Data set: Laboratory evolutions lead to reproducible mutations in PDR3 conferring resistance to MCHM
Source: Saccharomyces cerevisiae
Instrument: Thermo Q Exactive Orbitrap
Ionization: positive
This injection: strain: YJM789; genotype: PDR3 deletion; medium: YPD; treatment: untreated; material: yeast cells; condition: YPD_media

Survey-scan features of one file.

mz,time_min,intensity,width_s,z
400.201,2.97,6.2e5,4,-
373.646,2.97,4.7e5,4,-
523.232,2.97,4.6e5,6,-
118.526,2.97,3.9e5,22,-
354.475,2.97,3.1e5,4,-
154.985,2.97,2.6e5,8,-
159.009,2.97,2.3e5,12,-
347.157,2.98,1.3e6,4,2
365.180,2.98,1.1e6,4,-
83.059,2.98,8.1e5,6,-
472.228,2.98,7.1e5,3,2
83.058,2.98,6.9e5,6,-
514.742,2.98,6.9e5,3,-
288.635,2.98,6.2e5,4,-
377.660,2.98,6.0e5,5,-
110.004,2.98,3.5e5,9,-
182.978,2.98,3.3e5,10,-
489.703,2.98,2.6e5,3,-
193.930,2.98,2.5e5,20,-
489.954,2.98,2.4e5,3,-
131.975,2.98,2.0e5,19,-
607.775,2.99,2.0e6,3,2
495.580,2.99,1.3e6,4,3
423.702,2.99,8.3e5,3,1
330.670,2.99,5.9e5,3,-
423.491,2.99,5.1e5,3,-
568.940,2.99,3.9e5,4,3
296.141,2.99,3.9e5,3,-
120.081,2.99,3.7e5,6,-
343.170,2.99,3.2e5,3,-
298.521,2.99,2.6e5,3,-
522.734,2.99,2.4e5,3,-
189.597,2.99,2.1e5,6,-
261.037,2.99,2.0e5,13,-
122.964,2.99,1.9e5,8,-
147.971,2.99,1.9e5,5,-
317.638,2.99,1.8e5,3,-
342.190,2.99,1.6e5,5,-
155.082,2.99,1.5e5,4,-
120.066,3.01,2.4e6,4,-
234.957,3.01,2.0e6,22,-
544.747,3.01,1.9e6,3,2
166.087,3.01,1.9e6,4,-
459.712,3.01,1.5e6,3,2
234.948,3.01,9.6e5,14,-
106.050,3.01,8.5e5,5,-
123.056,3.01,7.0e5,19,-
114.067,3.01,5.5e5,6,-
275.974,3.01,4.8e5,22,-
295.151,3.01,3.3e5,4,-
474.700,3.01,3.1e5,5,-
182.979,3.01,3.0e5,4,-
282.911,3.01,2.7e5,22,-
209.946,3.01,2.1e5,17,-
232.962,3.01,1.5e5,6,-
239.149,3.01,1.4e5,6,-
334.872,3.01,1.2e5,6,-
500.912,3.02,1.6e6,4,3
330.775,3.02,6.0e5,2,-
355.983,3.02,1.8e5,8,-
54.035,3.02,1.6e5,10,-
61.048,3.02,1.4e5,5,-
256.176,3.02,1.3e5,6,-
375.899,3.02,1.3e5,6,-
256.645,3.03,7.8e5,5,-
605.218,3.03,5.4e5,3,3
454.166,3.03,4.8e5,3,2
546.240,3.03,3.2e5,5,-
302.146,3.03,1.6e5,6,-
242.983,3.03,1.4e5,7,-
549.247,3.05,1.2e6,4,3
99.513,3.05,9.2e5,11,-
133.033,3.05,9.0e5,12,-
254.817,3.05,6.4e5,3,-
276.181,3.05,1.6e5,6,-
61.048,3.05,1.5e5,3,-
81.521,3.06,2.6e6,18,-
111.537,3.06,2.2e6,17,-
405.728,3.06,1.6e6,3,2
260.002,3.06,1.7e5,7,-
126.055,3.06,1.2e5,6,-
395.855,3.07,1.2e6,3,-
113.518,3.07,3.1e5,5,-
83.065,3.07,2.0e5,7,-
97.040,3.07,1.9e5,16,-
73.532,3.09,8.2e5,4,-
134.032,3.09,3.3e5,3,-
203.614,3.09,2.6e5,4,-
123.081,3.09,1.5e5,13,-
91.007,3.10,2.3e6,4,-
132.032,3.10,1.9e6,4,-
157.989,3.10,1.5e6,4,-
69.994,3.10,1.3e6,3,-
134.530,3.10,1.3e6,4,-
236.957,3.10,1.1e6,5,-
92.504,3.10,1.1e6,4,-
491.547,3.10,1.0e6,5,3
199.016,3.10,8.6e5,4,-
501.578,3.10,8.0e5,5,3
227.010,3.10,7.3e5,4,-
145.955,3.10,6.0e5,4,-
277.974,3.10,5.4e5,5,-
154.501,3.10,4.4e5,3,-
120.524,3.10,4.3e5,4,-
209.013,3.10,4.2e5,6,-
139.496,3.10,4.1e5,6,-
203.992,3.10,3.7e5,3,-
266.968,3.10,3.0e5,5,-
236.948,3.10,2.8e5,7,-
118.029,3.10,2.7e5,5,-
160.009,3.10,2.6e5,4,-
278.196,3.10,1.4e5,8,-
115.964,3.11,1.9e6,4,-
140.996,3.11,1.7e6,5,-
100.511,3.11,1.7e6,4,-
98.014,3.11,1.7e6,3,-
143.959,3.11,1.5e6,4,-
121.024,3.11,1.4e6,4,-
183.010,3.11,1.3e6,5,-
91.009,3.11,1.1e6,4,-
182.023,3.11,1.1e6,5,-
410.522,3.11,1.0e6,4,3
113.519,3.11,1.0e6,3,-
207.018,3.11,9.7e5,4,-
200.013,3.11,7.9e5,4,-
98.962,3.11,7.8e5,4,-
160.984,3.11,7.5e5,5,-
152.047,3.11,7.1e5,5,-
142.991,3.11,6.5e5,5,-
117.960,3.11,6.5e5,5,-
230.005,3.11,5.8e5,5,-
70.992,3.11,5.6e5,6,-
184.018,3.11,5.5e5,6,-
143.981,3.11,5.5e5,4,-
92.007,3.11,5.0e5,5,-
238.953,3.11,4.9e5,4,-
294.148,3.11,4.5e5,3,-
187.981,3.11,4.4e5,5,-
302.921,3.11,3.6e5,4,-
92.005,3.11,3.5e5,3,-
289.889,3.11,3.4e5,3,-
110.027,3.11,3.4e5,22,-
169.484,3.11,3.0e5,3,-
332.911,3.11,2.9e5,6,-
331.191,3.11,2.3e5,22,-
83.072,3.11,2.1e5,15,-
265.112,3.11,1.9e5,18,-
306.191,3.11,1.8e5,15,-
169.978,3.13,2.2e6,65,-
110.024,3.13,2.0e6,7,-
153.994,3.13,1.9e6,6,-
89.009,3.13,1.4e6,6,-
257.465,3.13,1.3e6,4,3
97.515,3.13,9.8e5,22,-
130.035,3.13,6.0e5,6,-
264.967,3.13,5.4e5,24,-
110.009,3.13,5.1e5,6,-
262.153,3.13,5.1e5,4,-
153.501,3.13,5.0e5,22,-
112.967,3.13,4.2e5,5,-
195.020,3.13,4.1e5,5,-
252.121,3.13,4.1e5,3,-
385.693,3.13,4.0e5,4,-
234.132,3.13,3.8e5,21,-
327.919,3.13,3.5e5,4,-
140.962,3.13,3.4e5,6,-
223.015,3.13,2.9e5,6,-
119.014,3.13,2.7e5,10,-
199.996,3.13,2.4e5,19,-
178.562,3.13,2.3e5,15,-
247.944,3.13,2.0e5,18,-
211.004,3.13,1.4e5,6,-
152.995,3.14,2.4e6,24,-
328.916,3.14,2.0e6,7,1
138.996,3.14,1.6e6,22,-
110.017,3.14,1.6e6,10,-
99.014,3.14,1.5e6,18,-
88.510,3.14,1.2e6,14,-
186.957,3.14,8.5e5,64,-
287.889,3.14,7.5e5,6,-
243.018,3.14,5.9e5,22,-
119.025,3.14,5.1e5,6,-
97.969,3.14,4.8e5,22,-
180.022,3.14,4.5e5,9,-
213.983,3.14,4.5e5,22,-
157.006,3.14,4.2e5,9,-
222.017,3.14,4.0e5,9,-
170.985,3.14,3.9e5,22,-
168.484,3.14,3.9e5,9,-
304.892,3.14,3.6e5,9,-
160.965,3.14,3.4e5,23,-
326.920,3.14,3.3e5,6,-
137.988,3.14,3.2e5,10,-
159.969,3.14,3.1e5,10,-
197.012,3.14,2.8e5,8,-
299.913,3.14,2.6e5,9,-
276.897,3.14,2.5e5,14,-
96.961,3.14,2.5e5,19,-
200.995,3.14,2.5e5,3,-
172.039,3.14,2.3e5,3,-
